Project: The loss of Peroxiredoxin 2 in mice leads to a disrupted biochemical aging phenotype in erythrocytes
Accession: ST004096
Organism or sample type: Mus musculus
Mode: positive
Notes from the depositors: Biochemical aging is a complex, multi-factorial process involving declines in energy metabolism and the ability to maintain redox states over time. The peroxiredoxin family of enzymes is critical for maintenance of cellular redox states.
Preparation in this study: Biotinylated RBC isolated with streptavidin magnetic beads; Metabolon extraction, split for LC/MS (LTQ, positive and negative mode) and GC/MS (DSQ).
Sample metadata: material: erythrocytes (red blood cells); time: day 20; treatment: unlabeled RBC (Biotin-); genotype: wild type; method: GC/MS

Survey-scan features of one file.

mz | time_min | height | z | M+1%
71.3 | 14.88 | 6.3e4 | - | -
251.1 | 14.89 | 8.3e4 | - | -
205.9 | 14.90 | 1.9e5 | - | -
355.1 | 14.90 | 1.9e5 | - | -
162.9 | 14.90 | 6.6e4 | - | -
325.4 | 14.91 | 8.7e4 | - | -
266.1 | 14.91 | 6.5e4 | - | -
400.9 | 14.91 | 6.4e4 | - | -
201.3 | 14.91 | 5.9e4 | - | -
324.7 | 14.92 | 1.0e5 | - | -
146.4 | 14.92 | 1.7e5 | - | -
280.1 | 14.92 | 1.0e5 | - | -
132.0 | 14.92 | 7.2e4 | - | -
269.4 | 14.92 | 7.0e4 | - | -
354.9 | 14.93 | 1.6e5 | - | -
192.1 | 14.93 | 1.3e5 | - | -
399.1 | 14.93 | 7.2e4 | - | -
268.0 | 14.93 | 6.8e4 | - | -
253.2 | 14.93 | 6.1e4 | - | -
219.0 | 14.94 | 7.4e4 | - | -
115.2 | 14.94 | 5.9e4 | - | -
265.0 | 14.94 | 1.4e5 | - | -
204.7 | 14.94 | 7.5e4 | - | -
145.9 | 14.95 | 9.4e4 | - | -
179.1 | 14.95 | 7.5e4 | - | -
283.9 | 14.95 | 6.9e4 | - | -
119.0 | 14.95 | 8.1e4 | - | -
327.5 | 14.95 | 7.0e4 | - | -
204.3 | 14.96 | 7.4e4 | - | -
432.1 | 14.96 | 6.3e4 | - | -
117.3 | 14.96 | 6.3e4 | - | -
134.2 | 14.97 | 6.5e4 | - | -
342.1 | 14.97 | 2.2e5 | - | -
282.9 | 14.97 | 1.2e5 | - | -
125.3 | 14.97 | 6.4e4 | - | -
210.2 | 14.97 | 7.4e4 | - | -
431.1 | 14.98 | 6.0e4 | - | -
354.8 | 14.98 | 1.4e5 | - | -
97.2 | 14.99 | 6.8e4 | - | -
67.1 | 14.99 | 8.6e4 | - | -
253.1 | 14.99 | 7.9e4 | - | -
222.8 | 14.99 | 7.8e4 | - | -
71.2 | 14.99 | 7.8e4 | - | -
130.6 | 14.99 | 7.6e4 | - | -
248.6 | 14.99 | 6.1e4 | - | -
103.0 | 14.99 | 5.9e4 | - | -
205.4 | 14.99 | 1.6e5 | - | -
325.3 | 14.99 | 1.3e5 | - | -
129.1 | 14.99 | 1.1e5 | - | -
343.5 | 14.99 | 9.0e4 | - | -
95.1 | 14.99 | 8.9e4 | - | -
81.0 | 14.99 | 8.2e4 | - | -
163.1 | 14.99 | 8.1e4 | - | -
57.1 | 14.99 | 7.6e4 | - | -
268.3 | 14.99 | 5.9e4 | - | -
415.1 | 15.00 | 8.8e4 | - | -
401.0 | 15.00 | 8.4e4 | - | -
130.1 | 15.00 | 7.5e4 | - | -
161.0 | 15.00 | 6.1e4 | - | -
205.9 | 15.00 | 1.6e5 | - | -
355.2 | 15.00 | 1.3e5 | - | -
249.1 | 15.00 | 1.0e5 | - | -
117.0 | 15.00 | 8.7e4 | - | -
251.1 | 15.00 | 8.3e4 | - | -
324.5 | 15.00 | 7.7e4 | - | -
145.1 | 15.01 | 8.3e4 | - | -
279.9 | 15.01 | 8.4e4 | - | -
195.1 | 15.01 | 6.3e4 | - | -
181.2 | 15.02 | 6.0e4 | 1 | 15
280.5 | 15.02 | 2.1e5 | - | -
149.1 | 15.02 | 1.1e5 | - | -
430.1 | 15.02 | 9.9e4 | - | -
284.5 | 15.02 | 6.4e4 | - | -
197.1 | 15.02 | 6.0e4 | - | -
134.0 | 15.02 | 8.8e4 | - | -
119.0 | 15.03 | 9.7e4 | - | -
135.2 | 15.03 | 9.3e4 | - | -
328.1 | 15.03 | 7.2e4 | - | -
132.5 | 15.04 | 7.0e4 | - | -
356.1 | 15.04 | 6.3e4 | - | -
165.2 | 15.04 | 6.0e4 | - | -
131.1 | 15.04 | 9.4e4 | - | -
204.3 | 15.05 | 1.0e5 | - | -
326.1 | 15.05 | 8.1e4 | - | -
135.0 | 15.06 | 8.4e4 | - | -
203.3 | 15.06 | 6.4e4 | - | -
265.6 | 15.07 | 8.9e4 | - | -
103.0 | 15.07 | 6.3e4 | - | -
357.1 | 15.07 | 6.2e4 | 1 | 34
401.2 | 15.07 | 1.0e5 | - | -
176.6 | 15.07 | 6.0e4 | - | -
69.2 | 15.08 | 7.6e4 | - | -
194.1 | 15.08 | 8.5e4 | - | -
59.1 | 15.09 | 8.2e4 | - | -
283.1 | 15.09 | 2.0e5 | 1 | 27
146.2 | 15.09 | 9.3e4 | - | -
132.3 | 15.09 | 1.1e5 | - | -
339.3 | 15.09 | 6.9e4 | - | -
134.1 | 15.10 | 7.0e4 | - | -
340.2 | 15.10 | 1.0e5 | - | -
135.2 | 15.10 | 9.9e4 | - | -
266.1 | 15.10 | 9.6e4 | - | -
129.3 | 15.10 | 6.5e4 | - | -
268.2 | 15.11 | 7.2e4 | - | -
117.2 | 15.11 | 7.0e4 | - | -
324.6 | 15.11 | 6.2e4 | - | -
251.0 | 15.12 | 6.0e4 | - | -
96.8 | 15.12 | 7.9e4 | - | -
279.0 | 15.12 | 6.9e4 | - | -
222.3 | 15.12 | 6.3e4 | - | -
95.2 | 15.12 | 6.3e4 | - | -
355.2 | 15.13 | 1.5e5 | - | -
415.3 | 15.13 | 1.0e5 | - | -
326.1 | 15.13 | 8.7e4 | - | -
269.2 | 15.14 | 5.9e4 | - | -
299.1 | 15.14 | 7.1e4 | - | -
145.9 | 15.14 | 6.6e4 | - | -
97.1 | 15.15 | 6.2e4 | - | -
190.2 | 15.15 | 9.6e4 | - | -
77.0 | 15.15 | 9.4e4 | - | -
148.4 | 15.16 | 9.5e4 | - | -
204.5 | 15.16 | 9.0e4 | - | -
189.2 | 15.16 | 8.0e4 | - | -
251.1 | 15.17 | 9.6e4 | - | -
327.8 | 15.18 | 7.5e4 | - | -
89.0 | 15.18 | 6.6e4 | - | -
117.1 | 15.18 | 6.3e4 | - | -
343.1 | 15.19 | 1.5e5 | - | -
119.1 | 15.19 | 8.4e4 | - | -
338.9 | 15.19 | 9.3e4 | - | -
430.2 | 15.19 | 1.0e5 | - | -
328.2 | 15.19 | 8.5e4 | - | -
280.6 | 15.20 | 2.5e5 | - | -
72.1 | 15.20 | 1.2e5 | - | -
96.0 | 15.20 | 2.2e5 | - | -
59.1 | 15.20 | 9.6e4 | - | -
279.2 | 15.20 | 7.2e4 | - | -
249.1 | 15.21 | 9.4e4 | - | -
280.0 | 15.21 | 7.8e4 | - | -
195.1 | 15.21 | 6.9e4 | - | -
118.3 | 15.21 | 6.1e4 | - | -
190.7 | 15.21 | 2.2e5 | - | -
428.4 | 15.21 | 6.4e4 | - | -
203.2 | 15.22 | 7.5e4 | - | -
57.1 | 15.22 | 7.1e4 | - | -
132.4 | 15.23 | 1.1e5 | - | -
416.0 | 15.23 | 6.5e4 | 1 | 36
280.6 | 15.23 | 1.4e5 | - | -
146.3 | 15.23 | 1.3e5 | - | -
204.2 | 15.23 | 8.1e4 | - | -
96.8 | 15.23 | 7.7e4 | - | -
103.3 | 15.23 | 7.2e4 | - | -
176.6 | 15.23 | 6.4e4 | - | -
210.0 | 15.24 | 6.6e4 | - | -
205.7 | 15.24 | 2.0e5 | - | -
340.3 | 15.24 | 1.3e5 | - | -
116.7 | 15.24 | 7.3e4 | - | -
206.1 | 15.25 | 2.3e5 | - | -
401.0 | 15.25 | 9.7e4 | - | -
416.4 | 15.25 | 6.0e4 | - | -
69.1 | 15.26 | 7.6e4 | - | -
249.1 | 15.26 | 1.0e5 | - | -
118.7 | 15.26 | 8.9e4 | - | -
328.0 | 15.26 | 7.6e4 | - | -
220.5 | 15.26 | 7.8e4 | - | -
222.1 | 15.27 | 1.0e5 | - | -
204.9 | 15.28 | 1.2e5 | - | -
327.8 | 15.28 | 9.0e4 | - | -
95.1 | 15.28 | 7.5e4 | - | -
115.1 | 15.29 | 6.2e4 | - | -
134.0 | 15.29 | 6.1e4 | - | -
324.5 | 15.29 | 7.8e4 | - | -
343.3 | 15.29 | 7.6e4 | - | -
253.1 | 15.29 | 7.0e4 | - | -
431.0 | 15.29 | 6.7e4 | - | -
78.2 | 15.29 | 6.6e4 | - | -
149.2 | 15.30 | 1.3e5 | - | -
194.3 | 15.30 | 7.1e4 | - | -
190.5 | 15.30 | 1.1e5 | - | -
249.1 | 15.31 | 7.9e4 | - | -
179.2 | 15.31 | 6.7e4 | - | -
145.3 | 15.31 | 6.5e4 | - | -
279.3 | 15.31 | 6.2e4 | - | -
72.3 | 15.32 | 1.9e5 | - | -
132.6 | 15.33 | 1.2e5 | - | -
131.0 | 15.33 | 1.1e5 | - | -
96.8 | 15.33 | 8.3e4 | - | -
69.1 | 15.33 | 6.0e4 | - | -
268.2 | 15.34 | 6.9e4 | - | -
429.0 | 15.34 | 1.2e5 | - | -
103.1 | 15.34 | 7.9e4 | - | -
251.1 | 15.35 | 8.6e4 | - | -
135.3 | 15.35 | 7.0e4 | - | -
134.1 | 15.35 | 7.5e4 | - | -
206.0 | 15.36 | 2.4e5 | - | -
195.1 | 15.36 | 6.9e4 | - | -
340.5 | 15.36 | 1.1e5 | - | -
399.0 | 15.36 | 6.6e4 | - | -
58.7 | 15.36 | 5.9e4 | - | -
220.7 | 15.37 | 1.3e5 | - | -
